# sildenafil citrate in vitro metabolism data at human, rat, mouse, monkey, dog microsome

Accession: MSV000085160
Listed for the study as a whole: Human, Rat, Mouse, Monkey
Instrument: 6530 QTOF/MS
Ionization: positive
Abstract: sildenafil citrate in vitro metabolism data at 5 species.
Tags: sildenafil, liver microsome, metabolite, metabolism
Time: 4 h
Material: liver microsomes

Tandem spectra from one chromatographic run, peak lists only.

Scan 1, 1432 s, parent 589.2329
x=114.071 y=13 / x=120.016 y=13 /
x=145.173 y=15 / x=158.084 y=13 /
x=159.057 y=15 / x=160.077 y=16 /
x=185.146 y=15 / x=188.901 y=12 /
x=226.814 y=15 / x=254.281 y=15 /
x=270.958 y=15 / x=285.090 y=18 /
x=289.129 y=21 / x=293.348 y=13 /
x=303.873 y=100 / x=304.928 y=14 /
x=317.289 y=13 / x=325.112 y=82 /
x=328.042 y=57 / x=389.218 y=45 /
x=402.804 y=13 / x=403.351 y=20 /
x=423.449 y=14 / x=440.971 y=21 /
x=464.809 y=16 / x=470.942 y=16 /
x=488.150 y=16 / x=513.420 y=15 /
x=520.919 y=19 / x=533.307 y=23 /
x=555.478 y=12

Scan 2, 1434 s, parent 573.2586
x=110.070 y=1 / x=253.102 y=3 /
x=271.117 y=6 / x=289.127 y=3 /
x=325.140 y=5 / x=343.141 y=33 /
x=343.325 y=1 / x=344.149 y=3 /
x=345.146 y=1 / x=404.973 y=1 /
x=408.970 y=1 / x=425.895 y=1 /
x=485.202 y=1 / x=501.241 y=11 /
x=502.233 y=3 / x=517.235 y=1 /
x=573.256 y=100

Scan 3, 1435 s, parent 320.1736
x=100.047 y=22 / x=101.060 y=14 /
x=119.981 y=31 / x=120.952 y=6 /
x=121.955 y=9 / x=121.994 y=7 /
x=122.950 y=49 / x=125.064 y=100 /
x=130.989 y=11 / x=132.915 y=6 /
x=133.145 y=6 / x=140.960 y=39 /
x=142.074 y=12 / x=154.192 y=7 /
x=171.054 y=13 / x=171.959 y=18 /
x=174.101 y=36 / x=182.929 y=10 /
x=183.906 y=21 / x=183.937 y=8 /
x=185.058 y=17 / x=187.082 y=37 /
x=188.902 y=27 / x=198.238 y=6 /
x=202.908 y=58 / x=204.005 y=6 /
x=204.897 y=11 / x=227.885 y=23 /
x=236.819 y=6 / x=243.868 y=6

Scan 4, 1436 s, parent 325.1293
x=104.001 y=4 / x=115.004 y=7 /
x=115.038 y=24 / x=119.836 y=7 /
x=119.856 y=6 / x=127.975 y=16 /
x=128.015 y=4 / x=128.065 y=15 /
x=128.098 y=4 / x=128.949 y=19 /
x=130.941 y=14 / x=133.005 y=34 /
x=139.044 y=9 / x=148.846 y=4 /
x=160.964 y=17 / x=163.987 y=19 /
x=165.881 y=7 / x=170.868 y=12 /
x=181.987 y=22 / x=182.999 y=10 /
x=184.895 y=19 / x=194.930 y=6 /
x=195.880 y=4 / x=196.969 y=19 /
x=198.078 y=4 / x=202.906 y=100 /
x=202.975 y=5 / x=220.929 y=11 /
x=237.985 y=11 / x=248.914 y=5 /
x=317.116 y=4

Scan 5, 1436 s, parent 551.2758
x=100.047 y=100 / x=101.050 y=43 /
x=113.023 y=21 / x=153.065 y=15 /
x=180.078 y=58 / x=180.123 y=8 /
x=205.027 y=15 / x=214.990 y=21 /
x=225.103 y=11 / x=260.777 y=8 /
x=270.929 y=35 / x=278.826 y=7 /
x=292.990 y=15 / x=297.757 y=17 /
x=305.092 y=21 / x=309.377 y=7 /
x=317.064 y=7 / x=328.221 y=7 /
x=328.940 y=11 / x=348.786 y=10 /
x=355.966 y=16 / x=371.235 y=7 /
x=374.823 y=27 / x=379.825 y=7 /
x=385.776 y=31 / x=398.153 y=18 /
x=414.935 y=8 / x=420.764 y=13 /
x=422.855 y=13 / x=423.798 y=9 /
x=460.266 y=10 / x=471.247 y=8 /
x=472.022 y=9 / x=498.498 y=9 /
x=524.019 y=7 / x=532.800 y=7

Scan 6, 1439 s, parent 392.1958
x=100.043 y=13 / x=101.935 y=9 /
x=119.035 y=31 / x=119.990 y=9 /
x=120.043 y=45 / x=120.084 y=24 /
x=120.117 y=13 / x=136.057 y=100 /
x=136.102 y=9 / x=136.138 y=9 /
x=136.839 y=9 / x=140.950 y=93 /
x=147.131 y=11 / x=158.053 y=24 /
x=181.038 y=14 / x=184.784 y=15 /
x=199.193 y=9 / x=206.020 y=15 /
x=212.160 y=65 / x=212.869 y=73 /
x=213.038 y=52 / x=216.866 y=33 /
x=217.767 y=16 / x=218.041 y=9 /
x=224.887 y=71 / x=229.908 y=15 /
x=230.877 y=19 / x=244.063 y=32 /
x=257.153 y=10 / x=262.886 y=38 /
x=274.837 y=32 / x=303.007 y=11

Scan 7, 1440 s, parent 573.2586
x=109.104 y=1 / x=125.104 y=1 /
x=168.033 y=1 / x=170.054 y=1 /
x=186.118 y=1 / x=203.997 y=1 /
x=239.102 y=1 / x=253.100 y=1 /
x=271.124 y=3 / x=293.007 y=1 /
x=325.120 y=3 / x=331.801 y=1 /
x=343.139 y=27 / x=343.398 y=1 /
x=344.138 y=2 / x=344.376 y=1 /
x=345.137 y=1 / x=429.237 y=1 /
x=430.218 y=1 / x=457.215 y=1 /
x=476.452 y=1 / x=485.200 y=1 /
x=486.195 y=1 / x=501.236 y=14 /
x=502.243 y=3 / x=503.232 y=3 /
x=517.225 y=1 / x=519.212 y=1 /
x=573.256 y=100

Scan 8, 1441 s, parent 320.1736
x=100.049 y=74 / x=100.974 y=63 /
x=101.911 y=14 / x=113.969 y=64 /
x=122.955 y=11 / x=127.923 y=89 /
x=133.067 y=68 / x=134.914 y=13 /
x=150.955 y=100 / x=151.908 y=46 /
x=156.959 y=21 / x=166.968 y=26 /
x=172.933 y=32 / x=178.952 y=51 /
x=180.917 y=36 / x=184.904 y=11 /
x=189.938 y=24 / x=196.977 y=32 /
x=200.913 y=12 / x=201.056 y=51 /
x=202.907 y=24 / x=210.044 y=32 /
x=217.055 y=28 / x=221.055 y=54 /
x=226.870 y=10 / x=237.984 y=17 /
x=238.016 y=11 / x=263.953 y=11 /
x=278.693 y=13 / x=280.818 y=9

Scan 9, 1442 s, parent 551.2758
x=100.049 y=100 / x=101.052 y=24 /
x=115.095 y=15 / x=136.082 y=15 /
x=154.017 y=3 / x=155.044 y=26 /
x=155.105 y=4 / x=155.147 y=3 /
x=190.105 y=4 / x=212.988 y=21 /
x=219.013 y=8 / x=229.123 y=11 /
x=256.920 y=4 / x=257.983 y=3 /
x=262.231 y=9 / x=268.130 y=7 /
x=268.169 y=5 / x=292.887 y=5 /
x=298.900 y=5 / x=312.845 y=15 /
x=327.814 y=14 / x=359.094 y=24 /
x=359.770 y=12 / x=360.705 y=11 /
x=367.911 y=4 / x=374.875 y=6 /
x=375.738 y=5 / x=383.286 y=5 /
x=410.936 y=5 / x=426.075 y=5 /
x=450.087 y=9 / x=492.054 y=4 /
x=495.291 y=21 / x=507.065 y=4 /
x=534.365 y=4 / x=539.632 y=5

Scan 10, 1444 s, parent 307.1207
x=101.059 y=5 / x=101.957 y=5 /
x=103.055 y=6 / x=105.070 y=8 /
x=112.966 y=5 / x=116.054 y=6 /
x=118.041 y=39 / x=120.083 y=5 /
x=120.955 y=8 / x=130.941 y=16 /
x=133.065 y=13 / x=133.991 y=6 /
x=139.032 y=6 / x=140.953 y=6 /
x=141.011 y=5 / x=144.927 y=7 /
x=146.039 y=29 / x=147.036 y=8 /
x=149.060 y=8 / x=161.059 y=58 /
x=172.927 y=3 / x=174.033 y=27 /
x=174.943 y=4 / x=182.080 y=5 /
x=184.898 y=6 / x=189.055 y=20 /
x=190.065 y=10 / x=197.029 y=10 /
x=202.029 y=41 / x=202.911 y=8 /
x=203.041 y=5 / x=217.053 y=100 /
x=218.059 y=15 / x=229.051 y=8 /
x=242.885 y=6 / x=260.820 y=6

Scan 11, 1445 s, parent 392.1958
x=100.047 y=40 / x=100.089 y=12 /
x=101.054 y=16 / x=122.037 y=9 /
x=123.083 y=24 / x=136.066 y=100 /
x=142.914 y=19 / x=149.100 y=37 /
x=152.080 y=30 / x=157.041 y=16 /
x=170.938 y=6 / x=201.224 y=7 /
x=214.869 y=8 / x=214.956 y=26 /
x=216.899 y=14 / x=221.181 y=6 /
x=231.102 y=34 / x=233.038 y=18 /
x=259.789 y=6 / x=270.816 y=15 /
x=271.983 y=9 / x=276.797 y=12 /
x=277.767 y=8 / x=282.881 y=12 /
x=310.923 y=13 / x=314.993 y=13 /
x=336.205 y=17 / x=346.272 y=8 /
x=362.389 y=9 / x=375.343 y=8

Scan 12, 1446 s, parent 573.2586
x=102.050 y=4 / x=136.077 y=1 /
x=153.052 y=1 / x=159.896 y=1 /
x=253.103 y=2 / x=271.117 y=4 /
x=281.141 y=1 / x=325.128 y=2 /
x=343.137 y=34 / x=343.726 y=1 /
x=344.146 y=5 / x=345.144 y=1 /
x=370.890 y=1 / x=457.208 y=1 /
x=501.230 y=13 / x=502.244 y=3 /
x=568.031 y=1 / x=573.258 y=100

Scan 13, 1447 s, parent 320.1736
x=100.047 y=100 / x=109.068 y=33 /
x=109.967 y=16 / x=125.976 y=9 /
x=132.056 y=3 / x=134.894 y=3 /
x=137.974 y=6 / x=139.930 y=11 /
x=140.907 y=25 / x=144.923 y=7 /
x=145.098 y=15 / x=149.028 y=5 /
x=156.191 y=3 / x=158.917 y=11 /
x=173.080 y=15 / x=178.947 y=4 /
x=182.871 y=14 / x=184.912 y=4 /
x=185.899 y=22 / x=188.086 y=20 /
x=188.937 y=16 / x=196.090 y=14 /
x=196.132 y=4 / x=196.971 y=10 /
x=199.043 y=16 / x=200.967 y=7 /
x=202.914 y=45 / x=208.934 y=10 /
x=212.146 y=3 / x=212.184 y=3 /
x=220.913 y=24 / x=225.139 y=6 /
x=257.996 y=5 / x=286.857 y=6

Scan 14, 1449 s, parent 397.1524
x=105.073 y=76 / x=107.085 y=86 /
x=108.092 y=41 / x=144.010 y=9 /
x=144.941 y=37 / x=147.193 y=10 /
x=152.107 y=48 / x=158.901 y=15 /
x=159.121 y=15 / x=162.919 y=15 /
x=170.939 y=40 / x=174.948 y=55 /
x=184.979 y=29 / x=185.124 y=17 /
x=188.021 y=31 / x=209.073 y=48 /
x=215.115 y=9 / x=220.877 y=16 /
x=220.921 y=23 / x=231.102 y=21 /
x=242.767 y=8 / x=258.864 y=29 /
x=260.913 y=38 / x=264.899 y=100 /
x=271.062 y=12 / x=273.173 y=25 /
x=282.894 y=9 / x=283.243 y=8 /
x=300.159 y=8 / x=322.852 y=23 /
x=325.135 y=15 / x=363.900 y=29

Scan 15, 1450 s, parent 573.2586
x=125.056 y=1 / x=135.040 y=1 /
x=139.037 y=1 / x=171.097 y=1 /
x=245.097 y=1 / x=271.115 y=5 /
x=331.125 y=1 / x=343.140 y=29 /
x=343.322 y=1 / x=344.140 y=5 /
x=345.138 y=1 / x=416.827 y=1 /
x=485.202 y=2 / x=501.234 y=13 /
x=502.240 y=2 / x=529.254 y=1 /
x=573.258 y=100

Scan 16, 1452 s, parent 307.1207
x=103.054 y=24 / x=106.004 y=4 /
x=110.042 y=8 / x=110.993 y=6 /
x=112.044 y=5 / x=117.071 y=8 /
x=118.043 y=44 / x=119.042 y=10 /
x=121.025 y=13 / x=122.948 y=12 /
x=131.053 y=6 / x=132.059 y=6 /
x=133.067 y=50 / x=137.965 y=5 /
x=145.026 y=4 / x=146.039 y=21 /
x=152.904 y=4 / x=158.878 y=6 /
x=158.925 y=5 / x=160.054 y=15 /
x=161.058 y=61 / x=162.069 y=6 /
x=163.119 y=6 / x=172.058 y=9 /
x=174.031 y=8 / x=177.055 y=4 /
x=184.057 y=5 / x=189.052 y=47 /
x=199.046 y=8 / x=202.028 y=72 /
x=202.911 y=6 / x=217.052 y=100 /
x=218.053 y=22 / x=229.055 y=11 /
x=243.071 y=6 / x=300.806 y=4

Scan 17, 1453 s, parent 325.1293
x=100.930 y=17 / x=109.062 y=34 /
x=111.880 y=35 / x=127.061 y=35 /
x=127.877 y=8 / x=135.127 y=12 /
x=141.994 y=79 / x=143.093 y=11 /
x=146.945 y=16 / x=150.976 y=14 /
x=152.903 y=39 / x=155.874 y=13 /
x=171.868 y=15 / x=172.865 y=85 /
x=172.941 y=7 / x=175.896 y=39 /
x=179.087 y=54 / x=180.946 y=8 /
x=188.919 y=18 / x=200.945 y=42 /
x=202.912 y=100 / x=203.032 y=10 /
x=205.016 y=39 / x=220.917 y=69 /
x=224.928 y=84 / x=232.902 y=20 /
x=238.898 y=53 / x=244.875 y=85 /
x=246.168 y=8 / x=289.310 y=10 /
x=301.146 y=8

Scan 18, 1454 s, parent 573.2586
x=155.068 y=1 / x=184.070 y=1 /
x=253.115 y=2 / x=271.116 y=5 /
x=272.124 y=2 / x=289.122 y=2 /
x=290.947 y=1 / x=300.901 y=1 /
x=325.134 y=3 / x=343.138 y=33 /
x=344.142 y=10 / x=345.047 y=1 /
x=345.138 y=3 / x=369.159 y=1 /
x=370.150 y=1 / x=402.792 y=1 /
x=413.170 y=1 / x=416.118 y=2 /
x=457.212 y=1 / x=460.164 y=1 /
x=485.219 y=1 / x=486.198 y=2 /
x=501.237 y=15 / x=501.449 y=1 /
x=501.999 y=1 / x=502.233 y=7 /
x=503.246 y=1 / x=573.256 y=100

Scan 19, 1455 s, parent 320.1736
x=100.048 y=81 / x=115.047 y=19 /
x=121.972 y=16 / x=125.067 y=16 /
x=132.000 y=100 / x=132.084 y=8 /
x=137.005 y=10 / x=140.945 y=29 /
x=142.952 y=27 / x=145.046 y=59 /
x=161.056 y=14 / x=163.839 y=15 /
x=165.008 y=13 / x=185.128 y=41 /
x=188.924 y=47 / x=190.012 y=18 /
x=190.062 y=7 / x=200.944 y=59 /
x=202.914 y=58 / x=202.957 y=9 /
x=204.033 y=7 / x=214.153 y=13 /
x=216.862 y=56 / x=216.986 y=8 /
x=220.925 y=15 / x=243.732 y=14 /
x=244.116 y=8 / x=254.007 y=7 /
x=279.060 y=7

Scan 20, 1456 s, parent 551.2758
x=100.049 y=100 / x=120.078 y=12 /
x=131.858 y=8 / x=147.028 y=9 /
x=150.051 y=79 / x=150.126 y=6 /
x=195.064 y=26 / x=198.948 y=26 /
x=202.854 y=5 / x=216.874 y=6 /
x=219.135 y=19 / x=220.905 y=7 /
x=240.727 y=7 / x=276.953 y=9 /
x=282.028 y=6 / x=293.132 y=6 /
x=296.021 y=11 / x=311.159 y=16 /
x=329.268 y=9 / x=330.116 y=7 /
x=333.004 y=28 / x=334.374 y=5 /
x=350.051 y=8 / x=357.845 y=53 /
x=362.988 y=10 / x=380.996 y=7 /
x=391.832 y=22 / x=410.938 y=14 /
x=414.813 y=8 / x=454.134 y=6 /
x=474.752 y=7 / x=474.888 y=7 /
x=490.264 y=28 / x=491.404 y=6 /
x=495.041 y=5 / x=535.272 y=15

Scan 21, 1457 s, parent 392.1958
x=100.047 y=100 / x=128.065 y=42 /
x=136.063 y=59 / x=139.928 y=7 /
x=149.048 y=42 / x=151.908 y=37 /
x=168.943 y=9 / x=170.946 y=13 /
x=171.114 y=29 / x=191.047 y=56 /
x=194.963 y=8 / x=201.761 y=9 /
x=201.884 y=9 / x=209.889 y=71 /
x=225.100 y=23 / x=229.052 y=18 /
x=232.869 y=13 / x=237.058 y=7 /
x=242.867 y=29 / x=246.043 y=9 /
x=250.819 y=7 / x=251.129 y=15 /
x=259.865 y=61 / x=261.943 y=16 /
x=262.888 y=7 / x=278.869 y=39 /
x=290.907 y=19 / x=292.849 y=34 /
x=307.264 y=7 / x=328.931 y=7 /
x=352.316 y=7

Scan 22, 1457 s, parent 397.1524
x=113.129 y=11 / x=119.033 y=23 /
x=121.061 y=40 / x=129.998 y=9 /
x=135.039 y=22 / x=145.023 y=36 /
x=145.922 y=41 / x=147.945 y=10 /
x=150.895 y=46 / x=151.021 y=29 /
x=161.953 y=14 / x=171.865 y=15 /
x=173.882 y=19 / x=203.905 y=53 /
x=209.244 y=10 / x=212.049 y=100 /
x=221.256 y=13 / x=229.831 y=8 /
x=232.876 y=33 / x=237.128 y=9 /
x=240.872 y=25 / x=244.875 y=65 /
x=253.087 y=14 / x=253.844 y=37 /
x=259.059 y=19 / x=259.310 y=25 /
x=265.130 y=11 / x=269.877 y=22 /
x=276.839 y=18 / x=279.894 y=28 /
x=280.898 y=41 / x=291.068 y=47 /
x=293.787 y=14 / x=300.840 y=13 /
x=325.211 y=40 / x=383.367 y=12

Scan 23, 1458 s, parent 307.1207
x=103.058 y=22 / x=104.058 y=6 /
x=104.943 y=7 / x=105.071 y=16 /
x=109.971 y=8 / x=115.052 y=12 /
x=118.042 y=35 / x=118.925 y=8 /
x=123.026 y=7 / x=128.945 y=6 /
x=131.047 y=5 / x=133.066 y=48 /
x=134.065 y=17 / x=146.040 y=7 /
x=148.966 y=4 / x=149.027 y=7 /
x=159.004 y=8 / x=159.038 y=4 /
x=160.058 y=17 / x=161.063 y=41 /
x=161.850 y=4 / x=162.063 y=5 /
x=174.037 y=17 / x=175.031 y=4 /
x=177.059 y=10 / x=189.051 y=48 /
x=190.056 y=5 / x=196.970 y=8 /
x=202.027 y=54 / x=202.252 y=4 /
x=202.916 y=19 / x=217.049 y=100 /
x=218.057 y=17 / x=219.050 y=8 /
x=219.221 y=4 / x=229.061 y=7

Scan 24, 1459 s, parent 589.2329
x=129.097 y=80 / x=134.064 y=82 /
x=136.076 y=44 / x=143.844 y=11 /
x=197.962 y=10 / x=198.814 y=11 /
x=233.054 y=14 / x=253.817 y=26 /
x=263.174 y=100 / x=286.914 y=40 /
x=297.204 y=20 / x=298.282 y=15 /
x=299.099 y=38 / x=311.210 y=11 /
x=340.181 y=11 / x=384.824 y=10 /
x=390.954 y=59 / x=391.007 y=15 /
x=400.810 y=17 / x=413.886 y=16 /
x=425.959 y=14 / x=471.744 y=29 /
x=475.945 y=14 / x=479.875 y=26 /
x=487.757 y=11 / x=497.044 y=49 /
x=504.927 y=46 / x=514.018 y=14 /
x=519.269 y=35 / x=559.771 y=14 /
x=580.962 y=15

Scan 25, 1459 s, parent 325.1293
x=100.929 y=23 / x=112.109 y=48 /
x=112.900 y=27 / x=115.912 y=22 /
x=121.030 y=47 / x=121.896 y=41 /
x=132.915 y=11 / x=140.907 y=100 /
x=148.859 y=15 / x=151.053 y=47 /
x=154.084 y=9 / x=155.899 y=18 /
x=160.911 y=50 / x=163.021 y=17 /
x=165.975 y=11 / x=171.870 y=14 /
x=194.953 y=19 / x=201.924 y=52 /
x=202.909 y=87 / x=211.880 y=51 /
x=212.127 y=11 / x=220.919 y=91 /
x=221.206 y=13 / x=222.172 y=8 /
x=222.926 y=14 / x=237.153 y=10 /
x=248.004 y=11 / x=279.132 y=9 /
x=288.779 y=11 / x=297.114 y=22 /
x=316.902 y=11 / x=318.248 y=11 /
x=318.844 y=21

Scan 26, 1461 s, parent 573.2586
x=125.063 y=1 / x=129.101 y=1 /
x=231.173 y=1 / x=241.102 y=1 /
x=271.120 y=3 / x=272.114 y=1 /
x=273.117 y=1 / x=283.141 y=1 /
x=325.137 y=2 / x=343.139 y=25 /
x=344.147 y=3 / x=414.182 y=1 /
x=438.095 y=1 / x=468.824 y=1 /
x=485.201 y=1 / x=501.233 y=20 /
x=502.230 y=4 / x=504.106 y=1 /
x=504.218 y=1 / x=529.216 y=1 /
x=573.257 y=100

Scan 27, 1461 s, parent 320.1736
x=100.048 y=19 / x=100.919 y=26 /
x=102.050 y=4 / x=102.998 y=14 /
x=113.059 y=16 / x=116.084 y=4 /
x=123.079 y=100 / x=125.058 y=11 /
x=129.867 y=7 / x=132.967 y=15 /
x=136.058 y=20 / x=145.842 y=4 /
x=152.069 y=6 / x=155.897 y=26 /
x=160.962 y=4 / x=161.061 y=29 /
x=167.041 y=22 / x=182.065 y=5 /
x=187.125 y=6 / x=191.163 y=4 /
x=191.789 y=7 / x=195.027 y=8 /
x=196.954 y=4 / x=198.991 y=5 /
x=202.908 y=45 / x=209.872 y=69 /
x=210.042 y=5 / x=220.928 y=26 /
x=221.066 y=5 / x=242.982 y=10

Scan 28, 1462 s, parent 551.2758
x=100.049 y=100 / x=123.039 y=28 /
x=149.055 y=13 / x=198.821 y=4 /
x=207.837 y=3 / x=222.132 y=8 /
x=226.744 y=4 / x=237.107 y=5 /
x=240.783 y=7 / x=240.827 y=3 /
x=265.829 y=5 / x=275.054 y=3 /
x=312.300 y=3 / x=317.741 y=5 /
x=319.166 y=8 / x=321.157 y=13 /
x=333.738 y=3 / x=334.957 y=5 /
x=347.852 y=6 / x=353.201 y=7 /
x=363.150 y=5 / x=366.139 y=5 /
x=375.051 y=4 / x=377.057 y=11 /
x=394.109 y=3 / x=468.284 y=3 /
x=533.242 y=8 / x=533.849 y=4

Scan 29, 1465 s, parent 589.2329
x=135.080 y=100 / x=137.053 y=13 /
x=139.081 y=57 / x=144.129 y=11 /
x=169.816 y=12 / x=181.080 y=50 /
x=191.046 y=62 / x=196.248 y=12 /
x=225.870 y=51 / x=252.050 y=59 /
x=253.003 y=19 / x=255.126 y=21 /
x=271.192 y=37 / x=298.260 y=10 /
x=310.909 y=64 / x=329.169 y=11 /
x=355.979 y=85 / x=357.928 y=48 /
x=359.177 y=93 / x=366.725 y=13 /
x=389.835 y=11 / x=398.800 y=55 /
x=422.829 y=89 / x=423.904 y=22 /
x=435.016 y=26 / x=444.786 y=44 /
x=466.244 y=17 / x=466.835 y=11 /
x=508.452 y=20 / x=510.267 y=51 /
x=517.071 y=19 / x=525.208 y=35 /
x=533.270 y=39 / x=566.818 y=12 /
x=576.157 y=39 / x=587.166 y=12

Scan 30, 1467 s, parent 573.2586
x=100.043 y=1 / x=185.103 y=1 /
x=206.075 y=1 / x=253.106 y=2 /
x=271.121 y=8 / x=272.117 y=1 /
x=285.145 y=1 / x=313.828 y=1 /
x=343.141 y=23 / x=344.147 y=5 /
x=344.363 y=1 / x=356.795 y=1 /
x=411.171 y=1 / x=413.183 y=1 /
x=414.193 y=1 / x=429.194 y=1 /
x=430.199 y=1 / x=431.214 y=1 /
x=458.221 y=1 / x=485.203 y=1 /
x=488.196 y=1 / x=501.240 y=15 /
x=502.231 y=2 / x=503.241 y=1 /
x=531.225 y=2 / x=573.257 y=100
